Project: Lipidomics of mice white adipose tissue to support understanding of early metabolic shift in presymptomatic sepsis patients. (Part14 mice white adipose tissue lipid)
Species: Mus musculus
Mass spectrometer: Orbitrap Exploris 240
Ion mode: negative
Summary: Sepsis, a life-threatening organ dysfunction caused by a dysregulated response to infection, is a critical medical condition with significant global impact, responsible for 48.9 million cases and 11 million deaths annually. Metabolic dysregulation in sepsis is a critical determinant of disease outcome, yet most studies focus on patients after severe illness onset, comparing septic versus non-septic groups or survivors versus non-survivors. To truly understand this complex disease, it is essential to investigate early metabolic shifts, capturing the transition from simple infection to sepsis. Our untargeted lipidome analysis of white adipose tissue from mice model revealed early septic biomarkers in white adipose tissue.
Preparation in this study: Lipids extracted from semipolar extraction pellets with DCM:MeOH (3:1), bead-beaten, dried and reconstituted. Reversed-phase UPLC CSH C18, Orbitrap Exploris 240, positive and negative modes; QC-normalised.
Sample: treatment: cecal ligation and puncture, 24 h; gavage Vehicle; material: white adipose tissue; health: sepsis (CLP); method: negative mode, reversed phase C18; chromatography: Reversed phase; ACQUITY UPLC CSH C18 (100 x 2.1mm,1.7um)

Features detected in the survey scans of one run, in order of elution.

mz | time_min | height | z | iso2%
217.865 | 2.11 | 2.3e5 | - | -
596.010 | 2.11 | 2.1e5 | 1 | 67
577.084 | 2.11 | 2.1e5 | 1 | 32
257.819 | 2.11 | 1.5e5 | - | -
215.868 | 2.12 | 3.1e5 | - | -
494.105 | 2.13 | 7.5e5 | 1 | 13
239.949 | 2.13 | 2.2e5 | - | -
488.116 | 2.13 | 1.8e5 | - | -
517.240 | 2.13 | 1.6e5 | - | -
513.117 | 2.13 | 1.6e5 | - | -
458.128 | 2.14 | 5.7e5 | - | -
671.099 | 2.14 | 3.8e5 | 1 | 43
452.139 | 2.14 | 3.7e5 | - | -
466.160 | 2.14 | 3.6e5 | - | -
523.061 | 2.14 | 2.9e5 | 1 | 28
477.141 | 2.14 | 1.9e5 | - | -
464.163 | 2.15 | 1.1e6 | - | -
371.066 | 2.15 | 6.2e5 | 1 | 15
595.101 | 2.15 | 3.8e5 | 1 | 38
429.266 | 2.15 | 2.5e5 | 1 | -
495.221 | 2.15 | 2.5e5 | 1 | -
421.226 | 2.16 | 9.9e5 | 1 | -
604.150 | 2.16 | 5.9e5 | 1 | 6
417.244 | 2.16 | 5.6e5 | 1 | 11
249.978 | 2.16 | 3.9e5 | - | -
683.504 | 2.16 | 3.2e5 | 1 | -
542.179 | 2.16 | 3.2e5 | 1 | -
309.174 | 2.16 | 2.2e5 | 1 | -
801.399 | 2.16 | 2.1e5 | - | -
734.107 | 2.16 | 1.9e5 | 1 | -
339.200 | 2.17 | 8.4e5 | 1 | -
474.192 | 2.17 | 7.7e5 | 1 | 6
297.153 | 2.17 | 7.4e5 | 1 | 4
752.510 | 2.17 | 7.2e5 | 1 | 11
735.520 | 2.17 | 5.5e5 | 1 | 10
277.184 | 2.17 | 4.8e5 | 1 | -
672.137 | 2.17 | 4.6e5 | 1 | -
265.148 | 2.17 | 4.4e5 | 1 | -
429.195 | 2.17 | 3.8e5 | 1 | -
291.200 | 2.17 | 3.3e5 | 1 | -
365.246 | 2.17 | 2.3e5 | 1 | 46
1358.055 | 2.17 | 2.3e5 | 1 | -
293.179 | 2.17 | 2.2e5 | 1 | -
305.216 | 2.17 | 2.1e5 | - | -
751.514 | 2.17 | 2.0e5 | - | -
740.124 | 2.17 | 1.9e5 | 1 | -
320.886 | 2.17 | 1.9e5 | - | -
310.931 | 2.17 | 1.6e5 | - | -
513.226 | 2.17 | 1.5e5 | - | -
375.275 | 2.17 | 1.5e5 | - | -
530.325 | 2.19 | 5.9e5 | 1 | -
248.900 | 2.19 | 1.8e5 | - | -
803.397 | 2.21 | 2.7e5 | 1 | 77
301.217 | 2.21 | 2.2e5 | 1 | -
465.166 | 2.22 | 2.5e5 | - | -
437.099 | 2.22 | 1.7e5 | - | -
439.097 | 2.22 | 1.7e5 | 1 | 73
477.141 | 2.22 | 1.7e5 | 1 | -
494.105 | 2.23 | 5.8e5 | 1 | 16
458.128 | 2.23 | 5.1e5 | 1 | -
465.207 | 2.23 | 4.4e5 | 1 | -
452.139 | 2.23 | 3.1e5 | 1 | -
437.212 | 2.23 | 1.8e5 | 1 | -
433.191 | 2.23 | 1.7e5 | - | -
507.121 | 2.24 | 9.1e5 | 1 | 29
299.026 | 2.24 | 9.0e5 | - | -
557.059 | 2.24 | 8.7e5 | 1 | 56
635.075 | 2.24 | 6.9e5 | 1 | 25
464.074 | 2.24 | 6.9e5 | 1 | 104
474.103 | 2.24 | 5.9e5 | 1 | 53
666.005 | 2.24 | 3.3e5 | 1 | 33
584.078 | 2.24 | 2.9e5 | 1 | 33
494.160 | 2.24 | 2.9e5 | 1 | -
484.132 | 2.24 | 2.7e5 | 1 | 32
432.161 | 2.24 | 2.4e5 | 1 | -
515.190 | 2.24 | 1.9e5 | 1 | -
300.026 | 2.24 | 1.8e5 | - | -
468.068 | 2.24 | 1.8e5 | 1 | -
717.104 | 2.25 | 1.7e5 | 1 | 41
655.976 | 2.26 | 3.9e5 | 1 | 53
637.048 | 2.26 | 2.2e5 | 1 | 45
424.124 | 2.27 | 6.0e5 | 1 | 53
785.092 | 2.27 | 3.7e5 | 1 | -
707.076 | 2.27 | 1.6e5 | 1 | 88
447.064 | 2.28 | 1.2e6 | 1 | 21
462.098 | 2.28 | 2.1e5 | - | -
460.101 | 2.28 | 1.9e5 | - | -
816.021 | 2.28 | 1.6e5 | 1 | 68
672.005 | 2.29 | 4.1e5 | 1 | 65
682.035 | 2.29 | 3.3e5 | 1 | 31
653.079 | 2.29 | 3.1e5 | 1 | 31
805.993 | 2.29 | 2.7e5 | 1 | 68
549.090 | 2.35 | 9.0e5 | 1 | 54
608.987 | 2.35 | 7.2e5 | 1 | 51
645.992 | 2.35 | 7.1e5 | 1 | 78
583.985 | 2.35 | 6.1e5 | 1 | -
464.315 | 2.35 | 5.0e5 | - | -
533.118 | 2.35 | 4.9e5 | 1 | -
610.062 | 2.35 | 3.4e5 | - | -
591.137 | 2.35 | 3.4e5 | 1 | -
612.060 | 2.35 | 3.3e5 | - | -
619.016 | 2.35 | 3.2e5 | 1 | -
201.071 | 2.35 | 2.9e5 | - | -
623.955 | 2.35 | 2.7e5 | - | -
663.997 | 2.35 | 2.5e5 | - | -
645.073 | 2.35 | 2.4e5 | - | -
232.764 | 2.35 | 2.2e5 | - | -
621.091 | 2.35 | 1.6e5 | - | -
203.087 | 2.36 | 1.1e6 | - | -
511.117 | 2.36 | 9.4e5 | 1 | -
501.087 | 2.36 | 9.2e5 | 1 | -
594.014 | 2.36 | 9.0e5 | 1 | -
656.020 | 2.36 | 4.6e5 | 1 | -
203.074 | 2.36 | 3.6e5 | - | -
551.012 | 2.36 | 3.5e5 | 1 | 59
604.043 | 2.36 | 3.3e5 | 1 | -
417.071 | 2.36 | 3.0e5 | - | -
502.859 | 2.36 | 2.9e5 | - | -
627.068 | 2.36 | 2.8e5 | - | -
544.039 | 2.36 | 2.7e5 | - | -
1013.128 | 2.36 | 2.6e5 | 1 | -
611.062 | 2.36 | 2.2e5 | - | -
674.025 | 2.36 | 1.9e5 | - | -
365.884 | 2.36 | 1.9e5 | - | -
593.097 | 2.36 | 1.9e5 | - | -
623.028 | 2.36 | 1.9e5 | - | -
622.090 | 2.36 | 1.9e5 | - | -
620.091 | 2.36 | 1.5e5 | - | -
524.112 | 2.37 | 1.0e6 | 1 | 34
613.001 | 2.37 | 2.8e5 | - | -
371.065 | 2.37 | 2.5e5 | - | -
234.761 | 2.37 | 1.9e5 | - | -
418.072 | 2.37 | 1.9e5 | - | -
219.892 | 2.37 | 1.5e5 | - | -
812.320 | 2.38 | 3.0e5 | - | -
570.846 | 2.39 | 2.1e5 | - | -
440.074 | 2.40 | 6.0e5 | 1 | 96
454.134 | 2.40 | 1.8e5 | - | -
631.986 | 2.42 | 6.4e5 | 1 | 91
652.044 | 2.42 | 5.9e5 | 1 | 23
567.088 | 2.42 | 5.6e5 | 1 | 33
785.092 | 2.42 | 5.2e5 | 1 | -
787.067 | 2.42 | 3.2e5 | 1 | -
595.095 | 2.42 | 2.9e5 | 1 | 36
635.981 | 2.42 | 2.4e5 | 1 | -
656.067 | 2.42 | 1.8e5 | 1 | -
480.150 | 2.42 | 1.8e5 | - | -
680.057 | 2.43 | 4.5e5 | 1 | 42
805.993 | 2.43 | 3.4e5 | 1 | 72
707.076 | 2.43 | 2.8e5 | 1 | 85
661.997 | 2.43 | 2.3e5 | 1 | -
659.999 | 2.43 | 2.0e5 | - | -
797.962 | 2.43 | 1.8e5 | 1 | -
670.028 | 2.44 | 6.6e5 | 1 | 56
651.103 | 2.44 | 6.0e5 | 1 | 35
445.085 | 2.44 | 4.7e5 | - | -
373.045 | 2.44 | 3.7e5 | 1 | -
446.084 | 2.45 | 4.5e5 | 1 | 24
205.840 | 2.45 | 4.4e5 | - | -
221.025 | 2.45 | 3.8e5 | - | -
217.866 | 2.45 | 3.2e5 | - | -
225.897 | 2.45 | 3.1e5 | - | -
239.949 | 2.45 | 2.7e5 | - | -
229.921 | 2.45 | 2.3e5 | - | -
219.845 | 2.46 | 8.7e5 | - | -
445.219 | 2.46 | 7.3e5 | 1 | -
256.955 | 2.46 | 5.9e5 | - | -
454.115 | 2.46 | 3.9e5 | 1 | 67
444.086 | 2.46 | 3.6e5 | - | -
229.874 | 2.46 | 2.3e5 | - | -
444.223 | 2.46 | 1.9e5 | - | -
207.976 | 2.46 | 1.5e5 | - | -
210.950 | 2.47 | 7.3e5 | - | -
221.842 | 2.47 | 6.0e5 | - | -
215.868 | 2.47 | 4.4e5 | - | -
231.918 | 2.47 | 1.6e5 | - | -
547.092 | 2.52 | 2.0e5 | 1 | 30
566.017 | 2.52 | 1.6e5 | 1 | 54
419.180 | 2.53 | 9.8e5 | 1 | -
440.074 | 2.53 | 3.3e5 | - | -
442.071 | 2.53 | 3.2e5 | 1 | 30
207.837 | 2.56 | 4.7e5 | - | -
209.834 | 2.56 | 1.6e5 | - | -
607.059 | 2.61 | 4.0e5 | 1 | 31
625.983 | 2.61 | 3.1e5 | 1 | 63
615.955 | 2.61 | 1.6e5 | 1 | 91
438.140 | 2.62 | 5.9e5 | 1 | 58
474.116 | 2.62 | 3.5e5 | 1 | 97
468.150 | 2.63 | 2.9e5 | 1 | 59
504.130 | 2.63 | 2.2e5 | 1 | 79
341.049 | 2.65 | 2.5e5 | - | -
502.111 | 2.68 | 2.3e5 | 1 | 80
533.292 | 2.69 | 1.9e5 | 1 | 21
785.092 | 2.69 | 1.8e5 | 1 | -
493.242 | 2.71 | 2.9e5 | - | -
671.099 | 2.72 | 4.8e5 | 1 | 47
442.132 | 2.73 | 5.3e5 | - | -
429.244 | 2.74 | 7.3e5 | 1 | -
448.168 | 2.74 | 7.0e5 | 1 | 35
478.110 | 2.74 | 6.1e5 | 1 | 12
634.546 | 2.74 | 3.8e5 | - | -
436.144 | 2.74 | 3.6e5 | 1 | -
413.271 | 2.74 | 3.0e5 | 1 | -
702.435 | 2.74 | 2.7e5 | 1 | 12
501.246 | 2.74 | 2.0e5 | 1 | -
461.146 | 2.75 | 1.6e5 | 1 | 37
472.121 | 2.75 | 1.5e5 | - | -
600.244 | 2.78 | 1.5e5 | 1 | 68
419.180 | 2.79 | 1.1e6 | 1 | 3
680.057 | 2.79 | 2.2e5 | 1 | 36
651.103 | 2.80 | 1.9e5 | 1 | 36
670.028 | 2.80 | 1.8e5 | 1 | 75
299.002 | 2.82 | 2.5e5 | 1 | -
440.155 | 2.83 | 5.6e5 | 1 | 66
476.132 | 2.83 | 4.8e5 | 1 | 96
502.137 | 2.83 | 2.0e5 | - | -
261.892 | 2.83 | 1.7e5 | - | -
554.143 | 2.85 | 1.8e5 | 1 | 93
255.822 | 2.86 | 1.8e5 | - | -
257.819 | 2.86 | 1.6e5 | - | -
464.155 | 2.87 | 1.6e5 | 1 | -
771.992 | 2.90 | 1.1e6 | 1 | 65
793.110 | 2.90 | 4.1e5 | 1 | 34
767.053 | 2.90 | 3.4e5 | 1 | -
769.995 | 2.91 | 8.3e5 | 1 | -
759.023 | 2.91 | 5.4e5 | 1 | 29
804.058 | 2.91 | 4.7e5 | - | -
775.105 | 2.91 | 4.1e5 | 1 | -
699.124 | 2.91 | 3.7e5 | 1 | -
203.074 | 2.91 | 3.1e5 | - | -
752.081 | 2.91 | 2.8e5 | 1 | -
806.058 | 2.91 | 2.6e5 | - | -
739.082 | 2.91 | 1.9e5 | - | -
716.157 | 2.91 | 1.8e5 | - | -
1270.230 | 2.91 | 1.8e5 | - | -
201.071 | 2.91 | 1.7e5 | - | -
778.026 | 2.91 | 1.6e5 | 1 | 80
1289.278 | 2.93 | 1.2e6 | 1 | -
203.087 | 2.93 | 9.3e5 | - | -
794.030 | 2.93 | 8.6e5 | 1 | 83
732.023 | 2.93 | 4.5e5 | 1 | -
769.127 | 2.93 | 4.5e5 | 1 | 34
635.150 | 2.93 | 4.4e5 | 1 | 42
298.047 | 2.93 | 4.1e5 | - | -
224.028 | 2.93 | 3.2e5 | - | -
1271.231 | 2.93 | 3.2e5 | - | -
697.127 | 2.93 | 3.0e5 | 1 | -
709.078 | 2.93 | 2.6e5 | - | -
681.156 | 2.94 | 1.0e6 | 1 | 40
240.059 | 2.94 | 6.5e5 | - | -
241.056 | 2.94 | 4.2e5 | - | -
774.990 | 2.94 | 3.9e5 | 1 | -
750.041 | 2.94 | 3.4e5 | 1 | -
812.034 | 2.94 | 3.1e5 | 1 | 74
225.025 | 2.94 | 3.0e5 | - | -
299.044 | 2.94 | 2.9e5 | - | -
699.049 | 2.94 | 2.5e5 | - | -
1307.207 | 2.94 | 2.3e5 | - | -
741.135 | 2.94 | 2.2e5 | 1 | 66
788.054 | 2.94 | 1.9e5 | 1 | -
767.154 | 2.94 | 1.8e5 | - | -
755.037 | 2.94 | 1.8e5 | - | -
227.492 | 2.94 | 1.7e5 | - | -
672.149 | 2.94 | 1.7e5 | - | -
805.059 | 2.95 | 4.1e5 | - | -
822.063 | 2.95 | 2.6e5 | 1 | 48
680.158 | 2.95 | 2.0e5 | - | -
1316.200 | 2.95 | 1.6e5 | - | -
742.052 | 2.96 | 5.7e5 | 1 | -
757.025 | 2.97 | 5.1e5 | 1 | -
798.025 | 2.97 | 2.2e5 | - | -
836.076 | 2.97 | 1.7e5 | - | -
991.419 | 2.98 | 2.0e5 | - | -
993.419 | 2.98 | 1.6e5 | - | -
751.455 | 2.99 | 4.6e5 | 1 | -
522.136 | 3.00 | 3.3e5 | - | -
954.281 | 3.00 | 2.6e5 | 1 | 97
964.310 | 3.00 | 1.9e5 | 1 | -
502.223 | 3.01 | 1.2e6 | 1 | 6
473.270 | 3.01 | 9.8e5 | 1 | -
486.159 | 3.01 | 4.9e5 | 1 | -
445.275 | 3.01 | 4.5e5 | 1 | -
570.210 | 3.01 | 3.0e5 | 1 | -
745.117 | 3.01 | 2.8e5 | 1 | 56
505.172 | 3.01 | 2.8e5 | 1 | 36
480.170 | 3.01 | 2.4e5 | 1 | -
560.182 | 3.01 | 1.6e5 | - | -
457.297 | 3.01 | 1.5e5 | 1 | -
393.278 | 3.02 | 2.3e5 | 1 | 28
723.595 | 3.02 | 1.6e5 | - | -
374.132 | 3.03 | 3.2e5 | 1 | 30
476.086 | 3.03 | 2.8e5 | 1 | 53
594.395 | 3.03 | 2.7e5 | 1 | -
467.190 | 3.03 | 2.3e5 | 1 | -
505.051 | 3.03 | 1.9e5 | 1 | 37
546.356 | 3.05 | 9.0e5 | 1 | 7
426.103 | 3.05 | 7.1e5 | 1 | 61
355.158 | 3.05 | 3.8e5 | 1 | 10
417.207 | 3.05 | 2.5e5 | 1 | -
255.233 | 3.05 | 2.3e5 | 1 | -
440.155 | 3.05 | 2.3e5 | 1 | 65
446.161 | 3.05 | 2.3e5 | 1 | -
221.889 | 3.05 | 2.2e5 | - | -
229.921 | 3.05 | 1.9e5 | - | -
436.132 | 3.05 | 1.9e5 | - | -
446.331 | 3.05 | 1.7e5 | 1 | -
420.068 | 3.06 | 4.2e5 | 1 | 12
384.161 | 3.06 | 3.4e5 | 1 | -
720.482 | 3.07 | 3.4e5 | 1 | 10
445.297 | 3.07 | 2.0e5 | - | -
219.892 | 3.07 | 1.9e5 | - | -
219.845 | 3.09 | 5.2e5 | - | -
452.155 | 3.09 | 3.7e5 | 1 | 58
221.842 | 3.09 | 3.6e5 | - | -
215.868 | 3.09 | 3.1e5 | - | -
217.866 | 3.09 | 2.0e5 | - | -
490.129 | 3.09 | 1.7e5 | - | -
488.132 | 3.09 | 1.7e5 | - | -
558.356 | 3.10 | 6.9e5 | 1 | -
493.242 | 3.10 | 2.9e5 | - | -
239.949 | 3.10 | 1.9e5 | - | -
225.897 | 3.10 | 1.9e5 | - | -
502.138 | 3.10 | 1.9e5 | 1 | 67
229.874 | 3.10 | 1.7e5 | - | -
512.166 | 3.10 | 1.5e5 | - | -
522.136 | 3.11 | 9.3e5 | 1 | -
486.159 | 3.11 | 5.3e5 | - | -
596.102 | 3.11 | 5.0e5 | - | -
457.297 | 3.11 | 4.0e5 | 1 | -
597.100 | 3.11 | 3.5e5 | 1 | -
480.170 | 3.11 | 3.4e5 | - | -
505.172 | 3.11 | 2.1e5 | - | -
745.118 | 3.12 | 4.3e5 | - | -
445.275 | 3.12 | 4.1e5 | - | -
746.119 | 3.12 | 3.7e5 | 1 | 36
655.068 | 3.12 | 3.3e5 | 1 | 41
728.452 | 3.12 | 1.7e5 | 1 | -
633.488 | 3.13 | 2.9e5 | 1 | -
523.252 | 3.13 | 2.4e5 | - | -
669.465 | 3.13 | 1.9e5 | - | -
791.583 | 3.14 | 9.4e5 | 1 | 13
700.168 | 3.14 | 5.4e5 | 1 | -
291.200 | 3.14 | 5.1e5 | 1 | -
772.453 | 3.14 | 4.3e5 | 1 | 13
1470.183 | 3.14 | 3.6e5 | 1 | 28
293.179 | 3.14 | 3.5e5 | 1 | -
739.566 | 3.14 | 3.0e5 | 1 | -
781.556 | 3.14 | 2.9e5 | 1 | 52
305.216 | 3.14 | 2.9e5 | - | -
762.424 | 3.14 | 2.6e5 | 1 | 36
807.576 | 3.14 | 2.6e5 | - | -
753.471 | 3.14 | 2.4e5 | 1 | -
508.281 | 3.14 | 2.3e5 | - | -
768.156 | 3.14 | 2.3e5 | 1 | -
717.106 | 3.14 | 2.2e5 | 1 | 41
353.200 | 3.14 | 2.1e5 | - | -
1081.905 | 3.14 | 2.1e5 | 1 | -
790.587 | 3.14 | 1.9e5 | - | -
727.455 | 3.14 | 1.8e5 | - | -
840.487 | 3.14 | 1.7e5 | - | -
638.198 | 3.14 | 1.6e5 | - | -
808.572 | 3.15 | 1.2e6 | 1 | 12
297.153 | 3.15 | 1.1e6 | 1 | 5
265.148 | 3.15 | 6.3e5 | 1 | -
457.226 | 3.15 | 6.1e5 | 1 | 12
632.181 | 3.15 | 5.8e5 | 1 | -
570.211 | 3.15 | 5.7e5 | 1 | -
277.184 | 3.15 | 5.6e5 | 1 | -
281.249 | 3.15 | 5.3e5 | 1 | -
403.306 | 3.15 | 4.6e5 | 1 | -
309.174 | 3.15 | 3.6e5 | 1 | -
843.489 | 3.15 | 2.5e5 | 1 | 44
841.489 | 3.15 | 2.2e5 | 1 | -
337.205 | 3.15 | 1.7e5 | - | -
959.448 | 3.15 | 1.7e5 | 1 | -
397.226 | 3.15 | 1.6e5 | - | -
248.900 | 3.17 | 2.3e5 | - | -
381.174 | 3.17 | 2.2e5 | - | -
731.065 | 3.17 | 2.0e5 | 1 | 54
541.257 | 3.18 | 2.0e5 | 1 | -
492.194 | 3.19 | 1.2e6 | 1 | 28
859.458 | 3.19 | 3.1e5 | 1 | 56
857.462 | 3.19 | 2.2e5 | 1 | -
597.080 | 3.19 | 2.1e5 | 1 | -
299.026 | 3.19 | 1.7e5 | - | -
522.135 | 3.20 | 9.3e5 | 1 | 10
486.159 | 3.20 | 5.9e5 | 1 | -
480.170 | 3.20 | 3.9e5 | - | -
444.087 | 3.20 | 2.1e5 | - | -
516.148 | 3.20 | 2.1e5 | - | -
442.090 | 3.20 | 1.9e5 | - | -
505.172 | 3.20 | 1.8e5 | - | -
444.301 | 3.20 | 1.5e5 | - | -
445.297 | 3.21 | 6.2e5 | 1 | -
526.155 | 3.21 | 2.9e5 | - | -
471.313 | 3.21 | 2.8e5 | 1 | -
543.146 | 3.21 | 1.8e5 | - | -
516.126 | 3.22 | 4.6e5 | - | -
544.139 | 3.22 | 2.7e5 | 1 | -
541.149 | 3.22 | 1.8e5 | - | -
